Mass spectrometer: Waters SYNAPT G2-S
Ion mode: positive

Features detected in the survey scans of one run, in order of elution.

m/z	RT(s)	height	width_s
435.093	79	6.5e2	15
249.110	79	5.5e2	14
120.056	80	9.0e2	18
243.065	80	6.7e2	11
322.019	80	5.9e2	18
209.165	80	4.3e2	10
194.190	81	1.3e3	15
267.078	81	1.3e3	23
283.051	81	1.0e3	12
268.094	81	1.0e3	21
251.150	81	7.4e2	7
198.123	81	5.5e2	20
232.037	81	3.9e2	10
300.084	83	1.1e3	14
373.126	83	6.7e2	29
292.060	83	6.6e2	16
242.102	83	6.4e2	13
111.092	83	5.8e2	21
301.212	83	5.7e2	13
268.116	83	5.4e2	33
172.097	83	5.0e2	37
246.113	83	3.9e2	8
269.993	84	1.6e3	16
216.063	84	1.2e3	10
262.024	84	9.9e2	27
270.077	84	9.3e2	32
227.101	84	7.0e2	12
265.117	84	6.5e2	7
308.085	84	5.4e2	22
247.136	84	5.3e2	28
515.006	84	5.3e2	16
134.071	84	5.2e2	23
114.092	84	5.0e2	5
249.133	84	5.0e2	21
495.067	84	4.9e2	50
168.077	84	4.4e2	4
522.975	84	3.8e2	10
425.156	85	1.6e3	11
282.119	85	1.3e3	9
226.068	85	1.3e3	26
282.109	85	9.3e2	10
254.019	85	7.4e2	19
170.092	85	7.0e2	17
455.068	85	6.0e2	11
301.125	85	5.6e2	14
447.092	85	5.4e2	16
248.102	85	5.4e2	11
485.048	85	4.7e2	13
152.082	85	4.0e2	15
447.136	85	4.0e2	17
176.042	85	3.9e2	17
305.087	86	1.8e3	16
284.110	86	1.8e3	23
118.065	86	1.4e3	6
374.120	86	1.1e3	9
211.144	86	9.7e2	7
103.054	86	9.6e2	7
270.095	86	8.4e2	13
153.102	86	7.4e2	4
355.099	86	7.0e2	31
309.003	86	6.5e2	14
370.960	86	6.0e2	11
273.093	86	5.9e2	15
230.092	86	5.9e2	10
211.131	86	5.5e2	11
413.119	86	5.5e2	12
119.035	86	5.3e2	13
397.164	86	5.1e2	20
219.115	86	5.1e2	23
271.046	86	4.8e2	13
216.102	86	4.8e2	13
497.152	86	4.7e2	8
290.076	86	4.5e2	7
297.166	86	4.4e2	20
201.160	87	1.2e3	4
409.182	87	1.0e3	14
268.004	87	9.9e2	27
295.151	87	9.4e2	9
210.077	87	9.3e2	11
279.094	87	8.4e2	27
195.076	87	6.9e2	7
557.068	87	6.7e2	13
254.101	87	6.5e2	21
308.128	87	6.5e2	7
186.123	87	6.3e2	18
200.106	87	6.0e2	8
286.089	87	6.0e2	25
239.103	87	5.6e2	38
173.093	87	5.2e2	20
455.074	87	5.2e2	7
293.028	87	5.0e2	8
134.026	87	4.7e2	18
325.143	87	4.6e2	25
309.165	87	4.5e2	16
193.121	87	4.4e2	22
214.107	87	4.4e2	13
162.092	87	4.2e2	12
231.139	87	4.1e2	6
319.107	87	4.1e2	27
313.130	87	4.0e2	27
206.081	87	4.0e2	13
230.139	88	1.6e3	22
550.626	88	1.6e3	36
148.075	88	1.4e3	6
150.112	88	1.2e3	10
248.126	88	1.0e3	10
284.091	88	9.1e2	22
230.076	88	8.8e2	30
439.171	88	8.1e2	15
197.103	88	7.3e2	21
182.082	88	6.5e2	6
259.097	88	6.5e2	28
123.079	88	6.3e2	16
310.146	88	6.0e2	13
227.102	88	5.8e2	9
313.135	88	5.6e2	10
159.007	88	5.5e2	16
205.100	88	5.2e2	22
538.162	88	5.1e2	61
256.067	88	5.1e2	7
128.082	88	5.0e2	26
779.148	88	4.7e2	15
417.133	88	4.6e2	15
269.098	88	4.6e2	8
195.112	88	4.1e2	15
229.154	88	4.0e2	21
140.034	88	4.0e2	8
177.103	88	3.8e2	6
166.122	89	1.9e3	7
212.164	89	1.8e3	6
268.299	89	1.6e3	72
244.118	89	1.2e3	13
257.113	89	1.2e3	33
122.024	89	1.2e3	27
226.143	89	8.5e2	20
248.149	89	8.3e2	6
519.111	89	8.3e2	7
204.123	89	7.5e2	5
138.055	89	6.8e2	37
253.154	89	6.6e2	9
143.082	89	6.5e2	14
194.154	89	6.1e2	16
417.118	89	5.7e2	5
283.108	89	5.4e2	14
251.103	89	5.2e2	11
143.030	89	5.0e2	10
463.256	89	4.9e2	11
163.075	89	4.6e2	6
250.143	89	4.6e2	18
780.150	89	4.6e2	12
213.124	89	4.6e2	7
354.986	89	4.5e2	13
109.101	89	4.1e2	9
151.112	89	4.0e2	27
200.092	89	3.9e2	16
238.143	90	7.1e2	13
126.066	90	6.5e2	29
226.180	90	5.9e2	7
688.195	90	5.8e2	5
174.091	90	4.7e2	11
240.159	90	4.6e2	13
445.112	90	3.8e2	26
487.506	91	1.2e3	32
233.092	91	6.5e2	40
190.124	91	4.4e2	8
412.141	91	4.3e2	17
246.050	92	1.1e3	25
255.074	92	9.3e2	18
388.393	92	8.5e2	18
326.378	92	6.5e2	30
208.133	92	4.1e2	22
269.303	92	4.0e2	27
208.169	93	8.7e2	32
190.086	93	8.1e2	11
124.087	93	4.5e2	8
187.122	93	4.0e2	7
264.123	93	3.8e2	14
551.630	94	6.3e2	26
244.117	95	1.2e3	16
287.146	95	1.0e3	30
188.128	95	4.9e2	18
325.086	95	3.9e2	5
121.101	95	3.8e2	16
137.065	96	1.0e3	22
210.185	96	7.5e2	7
705.130	96	5.0e2	15
289.046	97	1.1e3	31
291.045	97	6.4e2	22
243.099	99	4.1e2	20
200.164	100	4.9e2	16
688.198	100	4.4e2	14
435.126	100	4.0e2	24
241.272	101	4.9e2	27
187.125	101	4.5e2	13
835.232	103	5.4e2	5
613.186	104	5.1e2	8
150.092	104	5.0e2	6
122.047	105	7.7e2	15
190.108	105	6.2e2	5
124.039	105	5.6e2	25
